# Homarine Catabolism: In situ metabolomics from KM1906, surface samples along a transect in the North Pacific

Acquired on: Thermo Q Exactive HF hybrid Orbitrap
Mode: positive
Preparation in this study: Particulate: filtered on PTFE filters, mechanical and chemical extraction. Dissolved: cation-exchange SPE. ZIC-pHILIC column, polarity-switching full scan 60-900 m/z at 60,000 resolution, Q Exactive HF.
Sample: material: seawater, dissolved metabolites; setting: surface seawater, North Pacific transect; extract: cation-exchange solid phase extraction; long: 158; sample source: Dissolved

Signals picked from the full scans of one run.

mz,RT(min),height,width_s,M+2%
110.061,10.92,1.8e4,31,-
111.056,10.94,5.3e4,35,-
158.071,10.94,2.5e4,19,-
212.040,10.94,1.9e4,12,-
128.107,10.94,1.9e4,44,-
84.058,10.95,4.7e4,27,-
132.066,10.95,4.7e4,18,-
369.135,10.95,2.6e4,63,-
177.030,10.95,2.5e4,19,-
360.324,10.95,1.6e4,47,-
134.101,10.97,6.1e4,11,-
213.074,10.97,2.4e4,18,-
197.096,10.97,1.9e4,13,-
245.113,10.98,1.2e5,17,-
137.038,10.98,1.2e5,18,-
332.985,10.98,2.2e4,13,-
222.113,10.98,2.1e4,21,-
128.144,10.98,1.6e4,8,-
171.051,11.00,9.3e4,17,-
343.055,11.00,5.4e4,13,-
232.061,11.00,4.6e4,31,-
77.039,11.00,3.9e4,30,-
402.885,11.00,2.6e4,21,-
220.051,11.00,2.2e4,18,-
146.093,11.00,2.1e4,52,-
346.013,11.00,1.8e4,9,-
201.087,11.00,1.7e4,16,-
89.072,11.01,4.7e4,405,-
176.092,11.01,4.6e4,77,-
242.045,11.01,3.5e4,19,-
225.087,11.01,2.9e4,18,-
630.849,11.01,2.6e4,19,-
274.932,11.03,6.7e4,20,-
63.064,11.03,3.0e4,117,-
243.109,11.03,3.0e4,15,-
306.156,11.03,2.8e4,16,-
211.035,11.03,2.1e4,10,-
151.097,11.03,2.1e4,6,-
378.906,11.03,2.1e4,29,-
140.107,11.03,1.9e4,21,-
191.111,11.03,1.8e4,47,-
72.045,11.03,1.7e4,9,-
356.280,11.03,1.7e4,33,-
365.106,11.04,1.4e5,77,-
196.061,11.04,8.2e4,19,-
261.121,11.04,5.5e4,50,-
233.056,11.04,4.8e4,17,-
574.854,11.04,3.4e4,29,-
140.037,11.04,2.4e4,31,-
162.076,11.04,2.2e4,22,-
174.994,11.04,2.0e4,29,-
452.881,11.04,1.8e4,31,-
204.123,11.04,1.7e4,13,-
674.726,11.04,1.7e4,6,-
381.298,11.04,1.7e4,9,-
105.043,11.06,7.2e4,70,-
478.866,11.06,6.8e4,47,-
552.872,11.06,6.7e4,22,23
316.189,11.06,4.3e4,94,-
88.051,11.06,4.0e4,242,-
556.843,11.06,4.0e4,31,-
398.914,11.06,2.7e4,33,-
477.869,11.06,2.6e4,65,-
182.048,11.06,2.2e4,39,-
221.055,11.06,2.1e4,15,-
227.270,11.06,2.0e4,53,-
73.085,11.06,1.8e4,6,-
234.040,11.07,7.7e4,27,-
137.038,11.07,6.0e4,6,-
129.066,11.07,3.8e4,19,-
456.884,11.07,2.5e4,32,-
134.081,11.07,2.2e4,23,-
102.034,11.07,2.1e4,19,-
352.909,11.09,1.2e5,24,-
141.114,11.09,5.2e4,136,-
392.961,11.09,2.8e4,34,-
470.938,11.09,2.1e4,18,-
353.936,11.09,2.0e4,45,-
347.954,11.09,1.8e4,14,-
122.027,11.09,1.8e4,22,-
151.062,11.11,7.8e4,13,-
397.916,11.11,4.2e4,26,-
430.887,11.11,3.0e4,27,-
479.865,11.11,2.5e4,32,-
111.040,11.11,2.3e4,8,-
652.831,11.11,2.2e4,21,-
128.082,11.11,2.2e4,34,-
476.892,11.11,2.1e4,43,-
139.112,11.11,1.8e4,19,-
335.979,11.12,4.8e4,95,-
413.872,11.12,2.1e4,37,-
460.855,11.14,2.1e4,28,-
92.071,11.14,1.7e4,125,-
458.804,11.14,1.6e4,14,-
416.848,11.15,6.8e4,31,-
353.906,11.15,3.9e4,89,-
473.898,11.15,3.7e4,19,-
536.781,11.15,2.5e4,31,-
547.916,11.15,2.2e4,38,-
354.906,11.15,2.2e4,17,-
468.943,11.15,2.0e4,12,-
258.110,11.15,1.8e4,13,-
474.894,11.17,1.0e5,36,-
395.920,11.17,4.3e4,28,-
318.939,11.17,3.6e4,27,-
354.940,11.17,3.6e4,25,-
432.917,11.17,2.5e4,22,-
253.946,11.17,2.3e4,37,-
431.884,11.17,1.6e4,26,-
244.061,11.18,6.4e4,17,-
60.058,11.18,4.7e4,143,-
313.984,11.20,2.7e4,23,-
220.926,11.20,2.0e4,30,-
196.052,11.21,2.6e4,13,-
391.890,11.21,1.9e4,26,-
391.961,11.23,9.5e4,39,-
382.877,11.23,4.9e4,29,-
313.913,11.23,2.1e4,28,-
360.181,11.23,1.7e4,29,-
469.939,11.24,5.8e4,39,-
457.880,11.24,2.1e4,8,-
167.107,11.24,1.9e4,7,-
491.850,11.24,1.9e4,24,-
197.056,11.24,1.8e4,15,-
176.034,11.26,1.3e5,16,-
294.973,11.26,6.8e4,49,-
278.995,11.26,4.0e4,30,-
120.066,11.26,3.5e4,29,-
390.965,11.26,3.1e4,37,-
476.815,11.26,2.1e4,29,-
166.065,11.26,1.7e4,28,-
338.870,11.28,4.3e4,85,-
357.880,11.28,2.7e4,32,-
205.022,11.28,1.8e4,12,-
210.998,11.29,7.0e4,17,-
238.986,11.29,2.4e4,46,-
360.852,11.29,2.2e4,12,-
282.119,11.31,2.5e4,15,-
176.140,11.31,2.3e4,21,-
130.050,11.32,1.2e5,13,-
132.102,11.32,1.0e5,42,-
161.009,11.32,2.6e4,50,-
84.045,11.34,3.5e4,24,-
318.896,11.34,1.8e4,14,-
169.059,11.35,3.3e4,18,-
66.035,11.35,1.7e4,15,-
130.050,11.37,1.2e5,8,-
101.060,11.37,1.9e4,60,-
356.881,11.38,1.3e5,123,-
333.130,11.38,2.5e4,13,-
161.092,11.38,1.8e4,22,-
315.947,11.38,1.7e4,11,-
139.123,11.40,1.4e5,36,-
132.102,11.40,1.1e5,63,-
146.093,11.40,8.9e4,17,-
206.103,11.40,7.4e4,22,-
212.056,11.40,2.4e4,54,-
366.109,11.40,2.2e4,62,-
155.043,11.42,4.1e4,22,-
204.087,11.42,3.2e4,19,-
257.056,11.42,1.9e4,20,-
232.061,11.42,1.8e4,17,-
564.144,11.42,1.7e4,12,-
212.212,11.42,1.7e4,7,-
60.065,11.45,1.4e5,250,-
90.056,11.45,1.2e5,5,-
133.061,11.46,4.7e4,26,-
416.051,11.46,3.0e4,10,-
340.268,11.48,2.3e4,18,-
510.011,11.48,1.9e4,16,-
139.027,11.49,5.7e4,69,-
530.993,11.49,4.7e4,18,-
765.071,11.49,3.0e4,9,-
193.095,11.49,2.3e4,82,-
189.087,11.49,1.9e4,24,-
476.000,11.49,1.8e4,12,-
332.186,11.49,1.7e4,8,-
376.041,11.51,1.1e5,16,-
355.060,11.51,6.8e4,14,-
705.105,11.51,4.6e4,10,-
398.023,11.51,3.7e4,15,-
556.989,11.51,3.4e4,15,-
656.949,11.51,2.2e4,13,-
251.985,11.51,1.9e4,115,-
272.143,11.51,1.7e4,19,-
412.994,11.51,1.7e4,12,-
147.080,11.51,1.6e4,5,-
357.099,11.53,2.1e4,111,-
578.971,11.53,1.7e4,13,-
712.944,11.53,1.7e4,10,-
352.059,11.54,1.0e5,16,-
419.002,11.54,6.7e4,18,-
570.985,11.54,3.0e4,17,-
415.018,11.54,2.2e4,8,-
358.201,11.54,1.8e4,13,-
153.091,11.54,1.7e4,29,-
612.984,11.54,1.7e4,8,-
509.011,11.56,7.4e4,11,-
103.051,11.56,6.6e4,16,-
168.029,11.56,6.4e4,17,-
727.087,11.56,4.2e4,11,-
77.039,11.56,3.7e4,38,-
374.040,11.56,3.5e4,10,-
749.068,11.56,2.9e4,7,-
496.979,11.56,2.5e4,12,-
161.129,11.56,2.2e4,79,-
391.012,11.56,1.9e4,13,-
452.977,11.56,1.8e4,15,-
309.041,11.57,1.4e5,339,-
634.967,11.57,3.1e4,19,-
648.963,11.57,2.6e4,15,-
140.126,11.57,1.9e4,26,-
182.045,11.59,9.6e4,21,-
60.058,11.59,4.5e4,13,-
72.045,11.59,2.3e4,29,-
140.037,11.59,1.9e4,19,-
86.036,11.60,1.9e4,29,-
123.117,11.60,1.7e4,80,-
222.040,11.60,1.7e4,19,-
652.933,11.60,1.7e4,11,-
117.066,11.62,7.4e4,18,-
202.180,11.62,1.8e4,20,-
99.056,11.63,8.7e4,188,-
107.061,11.63,2.6e4,20,-
136.062,11.63,2.5e4,12,-
70.041,11.63,2.3e4,14,-
106.066,11.63,2.3e4,10,-
113.046,11.63,2.0e4,21,-
203.103,11.63,2.0e4,13,-
84.081,11.63,1.8e4,16,-
198.149,11.63,1.8e4,41,-
162.076,11.63,1.7e4,34,-
128.144,11.63,1.7e4,17,-
153.077,11.63,1.7e4,26,-
96.056,11.65,5.8e4,10,-
85.051,11.65,5.5e4,13,-
97.051,11.65,2.2e4,22,-
76.040,11.67,1.1e5,6,-
110.060,11.67,1.8e4,52,-
73.040,11.67,1.7e4,33,-
120.056,11.68,4.4e4,16,-
123.056,11.68,3.6e4,23,-
176.139,11.68,3.0e4,14,-
438.830,11.71,3.4e4,39,-
179.064,11.71,2.0e4,23,-
360.852,11.71,1.9e4,54,-
381.298,11.71,1.9e4,46,-
207.040,11.73,1.9e4,20,-
60.058,11.75,4.8e4,9,-
288.290,11.75,1.6e4,26,-
183.040,11.76,7.4e4,17,-
115.051,11.76,2.1e4,36,-
180.045,11.78,7.7e4,286,-
109.076,11.78,1.8e4,43,-
150.014,11.79,3.9e4,20,-
124.051,11.79,2.3e4,164,-
116.053,11.79,1.8e4,8,-
380.859,11.79,1.8e4,11,-
127.087,11.79,1.8e4,20,-
188.128,11.79,1.8e4,12,-
66.035,11.79,1.7e4,23,-
103.062,11.81,1.3e5,14,-
96.056,11.82,3.2e4,13,-
210.197,11.82,1.8e4,44,-
106.050,11.84,1.0e5,22,-
120.004,11.84,4.9e4,17,-
60.058,11.84,4.3e4,9,-
210.097,11.84,1.9e4,18,-
360.324,11.85,2.1e4,24,-
172.097,11.85,1.9e4,79,-
274.932,11.85,1.8e4,16,-
191.111,11.85,1.7e4,22,-
159.996,11.87,2.2e4,11,-
112.095,11.87,1.8e4,24,-
334.090,11.89,2.0e4,83,-
456.883,11.89,1.9e4,43,-
143.011,11.89,1.8e4,46,-
244.061,11.89,1.7e4,28,-
252.144,11.90,1.9e4,41,-
201.033,11.92,2.1e4,16,-
111.040,11.92,1.8e4,7,-
277.098,11.95,3.2e4,26,-
360.150,11.95,2.3e4,72,-
194.045,11.96,3.8e4,14,-
102.055,11.96,2.2e4,21,-
218.937,11.98,1.2e5,78,-
130.050,11.98,7.4e4,14,-
84.045,11.98,4.5e4,18,-
233.056,11.98,4.2e4,16,-
234.040,11.98,3.3e4,19,-
300.977,11.98,2.7e4,77,-
195.088,11.98,1.7e4,110,-
97.065,11.98,1.7e4,43,-
80.948,11.98,1.7e4,34,-
118.062,11.99,7.3e4,9,-
192.024,11.99,5.6e4,13,-
280.900,11.99,2.9e4,51,-
253.999,11.99,1.7e4,9,-
275.928,12.01,5.1e4,76,-
274.894,12.01,3.0e4,36,-
358.877,12.01,2.8e4,32,-
125.082,12.01,1.9e4,32,-
259.951,12.01,1.7e4,34,-
214.006,12.03,2.6e4,11,-
452.881,12.03,2.2e4,58,-
137.984,12.04,1.2e5,70,-
106.972,12.04,2.3e4,34,-
380.859,12.04,2.1e4,27,-
299.943,12.04,2.1e4,25,-
420.332,12.04,1.8e4,49,-
78.956,12.06,3.8e4,44,-
240.919,12.07,6.6e4,48,-
60.058,12.07,5.1e4,66,-
315.947,12.07,5.1e4,18,-
159.077,12.07,3.2e4,13,-
315.301,12.07,1.9e4,39,-
318.896,12.07,1.8e4,16,-
279.903,12.10,3.7e4,80,-
316.955,12.10,2.3e4,32,-
212.212,12.10,1.7e4,57,-
294.877,12.10,1.7e4,75,-
319.930,12.10,1.7e4,20,-
144.928,12.12,8.5e4,49,-
300.885,12.12,8.0e4,56,-
168.029,12.12,7.5e4,17,-
176.103,12.12,4.7e4,15,-
198.085,12.12,2.7e4,19,-
268.893,12.12,2.4e4,27,-
322.867,12.12,2.0e4,54,-
390.965,12.12,1.9e4,24,-
112.095,12.12,1.7e4,156,-
375.888,12.13,2.6e4,73,-
180.049,12.13,1.9e4,16,-
268.250,12.15,3.8e4,44,-
211.993,12.15,2.7e4,15,-
140.959,12.17,7.2e4,73,-
274.910,12.17,2.1e4,28,-
96.958,12.18,6.4e4,65,-
203.956,12.18,5.2e4,38,-
401.888,12.18,4.4e4,117,-
477.869,12.18,2.1e4,41,-
314.887,12.18,1.9e4,33,-
204.931,12.18,1.7e4,21,-
210.040,12.20,1.3e5,14,-
120.973,12.20,2.2e4,36,-
479.865,12.20,2.2e4,35,-
186.944,12.20,2.1e4,57,-
183.975,12.20,2.1e4,21,-
396.395,12.20,1.8e4,45,-
199.991,12.20,1.8e4,15,-
252.046,12.20,1.8e4,68,-
153.091,12.20,1.7e4,41,-
315.921,12.21,3.7e4,70,-
178.009,12.21,3.4e4,14,-
246.099,12.21,1.6e4,42,-
162.929,12.23,8.3e4,45,-
168.946,12.23,8.1e4,44,-
134.045,12.23,6.8e4,14,-
378.863,12.23,5.9e4,33,-
399.891,12.23,4.4e4,116,-
340.268,12.23,2.0e4,24,-
353.936,12.23,1.9e4,6,-
413.873,12.23,1.7e4,9,-
95.050,12.24,1.3e5,183,-
202.922,12.24,8.1e4,42,-
234.918,12.24,6.5e4,28,-
322.910,12.24,5.1e4,49,-
422.870,12.24,2.9e4,18,-
304.900,12.24,2.1e4,40,-
206.103,12.24,2.0e4,25,-
77.039,12.26,3.2e4,4,-
184.024,12.28,2.5e4,19,-
66.035,12.29,1.7e4,135,-
92.071,12.31,2.2e4,34,-
318.897,12.31,1.9e4,6,-
141.074,12.34,2.6e4,29,-
107.086,12.34,1.8e4,93,-
139.123,12.35,1.4e5,65,-
125.082,12.35,1.7e4,13,-
139.988,12.37,1.7e4,13,-
89.060,12.40,1.7e4,7,-
433.104,12.42,5.9e4,12,-
224.056,12.42,5.2e4,14,-
477.105,12.42,2.6e4,21,-
198.040,12.42,2.6e4,19,-
314.147,12.42,1.8e4,78,-
434.138,12.43,8.0e4,16,-
483.111,12.43,7.5e4,14,-
211.042,12.43,3.6e4,19,-
545.111,12.43,3.3e4,10,-
77.039,12.43,3.3e4,10,-
206.045,12.43,3.3e4,15,-
455.123,12.43,3.1e4,14,-
238.108,12.43,2.8e4,15,-
140.037,12.43,2.3e4,37,-
101.060,12.43,2.0e4,68,-
374.137,12.43,2.0e4,9,-
629.093,12.43,1.9e4,13,-
60.065,12.45,1.3e5,138,-
462.124,12.45,3.4e4,14,-
